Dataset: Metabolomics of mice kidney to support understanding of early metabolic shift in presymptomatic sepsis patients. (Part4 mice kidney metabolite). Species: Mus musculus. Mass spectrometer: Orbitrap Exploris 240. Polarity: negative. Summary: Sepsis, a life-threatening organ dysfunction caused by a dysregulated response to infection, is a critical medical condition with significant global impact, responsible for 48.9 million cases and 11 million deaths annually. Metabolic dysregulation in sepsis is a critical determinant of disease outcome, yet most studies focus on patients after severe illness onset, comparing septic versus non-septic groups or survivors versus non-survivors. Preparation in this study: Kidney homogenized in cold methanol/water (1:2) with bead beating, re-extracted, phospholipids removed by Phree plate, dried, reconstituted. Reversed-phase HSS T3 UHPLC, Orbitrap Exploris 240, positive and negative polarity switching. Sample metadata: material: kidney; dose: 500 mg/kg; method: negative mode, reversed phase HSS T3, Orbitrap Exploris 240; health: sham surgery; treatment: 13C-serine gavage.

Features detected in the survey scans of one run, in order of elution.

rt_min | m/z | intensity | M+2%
5.79 | 461.172 | 1.3e5 | -
5.79 | 329.998 | 1.3e5 | -
5.79 | 304.996 | 1.3e5 | -
5.79 | 353.967 | 1.2e5 | -
5.79 | 366.982 | 1.1e5 | -
5.79 | 146.082 | 9.9e4 | -
5.79 | 365.974 | 9.4e4 | -
5.79 | 402.979 | 9.1e4 | -
5.79 | 385.008 | 8.3e4 | -
5.79 | 382.939 | 7.5e4 | -
5.79 | 355.965 | 7.1e4 | -
5.79 | 421.209 | 5.8e4 | -
5.79 | 306.078 | 5.7e4 | -
5.79 | 340.973 | 5.7e4 | -
5.79 | 339.001 | 5.5e4 | -
5.79 | 318.000 | 5.4e4 | -
5.79 | 367.003 | 5.0e4 | -
5.79 | 242.062 | 4.9e4 | -
5.79 | 313.026 | 4.9e4 | -
5.79 | 403.068 | 4.6e4 | -
5.79 | 438.956 | 4.4e4 | -
5.80 | 272.023 | 3.1e5 | -
5.80 | 259.130 | 2.9e5 | -
5.80 | 309.997 | 2.4e5 | -
5.80 | 235.109 | 2.2e5 | -
5.80 | 162.982 | 2.1e5 | -
5.80 | 288.067 | 1.8e5 | -
5.80 | 254.080 | 1.7e5 | -
5.80 | 417.953 | 1.4e5 | -
5.80 | 113.989 | 1.2e5 | -
5.80 | 244.100 | 1.1e5 | -
5.80 | 370.995 | 1.1e5 | -
5.80 | 335.019 | 9.8e4 | -
5.80 | 386.016 | 9.5e4 | -
5.80 | 351.970 | 9.2e4 | -
5.80 | 407.925 | 8.1e4 | -
5.80 | 347.970 | 7.4e4 | -
5.80 | 256.077 | 6.7e4 | -
5.80 | 194.046 | 6.4e4 | -
5.80 | 331.005 | 6.2e4 | -
5.80 | 219.101 | 5.9e4 | -
5.80 | 371.948 | 5.7e4 | -
5.80 | 421.992 | 5.3e4 | -
5.80 | 260.072 | 5.1e4 | -
5.80 | 354.078 | 4.7e4 | -
5.80 | 340.010 | 4.6e4 | -
5.80 | 358.070 | 4.4e4 | -
5.80 | 306.004 | 4.3e4 | -
5.80 | 159.869 | 4.2e4 | -
5.81 | 247.112 | 1.9e5 | -
5.81 | 230.997 | 1.3e5 | -
5.81 | 482.025 | 6.2e4 | -
5.82 | 204.124 | 1.2e5 | -
5.82 | 374.981 | 7.0e4 | -
5.83 | 358.198 | 7.7e4 | -
5.83 | 286.177 | 5.7e4 | -
5.84 | 245.114 | 1.1e5 | -
5.84 | 332.031 | 1.1e5 | -
5.84 | 322.002 | 6.9e4 | -
5.84 | 313.971 | 5.6e4 | -
5.84 | 130.087 | 4.4e4 | -
5.85 | 221.093 | 3.0e5 | -
5.85 | 366.015 | 5.0e4 | -
5.85 | 355.987 | 4.0e4 | -
5.87 | 327.986 | 3.2e5 | 17
5.87 | 595.358 | 1.7e5 | -
5.87 | 301.050 | 1.7e5 | -
5.87 | 291.021 | 1.3e5 | -
5.87 | 300.041 | 1.3e5 | -
5.87 | 446.979 | 9.0e4 | -
5.87 | 269.112 | 8.2e4 | -
5.87 | 303.050 | 7.9e4 | -
5.87 | 326.997 | 7.6e4 | -
5.87 | 414.034 | 7.4e4 | -
5.87 | 344.051 | 5.9e4 | -
5.87 | 369.036 | 5.8e4 | -
5.87 | 348.995 | 5.7e4 | -
5.87 | 317.093 | 5.2e4 | -
5.87 | 359.024 | 4.8e4 | -
5.88 | 259.963 | 5.1e4 | -
5.88 | 321.963 | 4.9e4 | -
5.88 | 311.934 | 4.4e4 | -
5.89 | 320.023 | 2.0e5 | -
5.89 | 330.052 | 1.8e5 | -
5.89 | 187.861 | 1.8e5 | -
5.89 | 416.165 | 1.7e5 | -
5.89 | 338.149 | 1.4e5 | -
5.89 | 302.161 | 1.3e5 | -
5.89 | 356.000 | 1.2e5 | -
5.89 | 189.858 | 1.2e5 | -
5.89 | 153.900 | 1.1e5 | -
5.89 | 357.997 | 7.5e4 | -
5.89 | 322.020 | 7.5e4 | -
5.89 | 348.177 | 7.4e4 | -
5.89 | 302.172 | 7.3e4 | -
5.89 | 500.284 | 6.1e4 | -
5.89 | 159.066 | 4.9e4 | -
5.90 | 170.871 | 2.9e5 | -
5.90 | 197.890 | 1.0e5 | -
5.90 | 210.867 | 4.6e4 | -
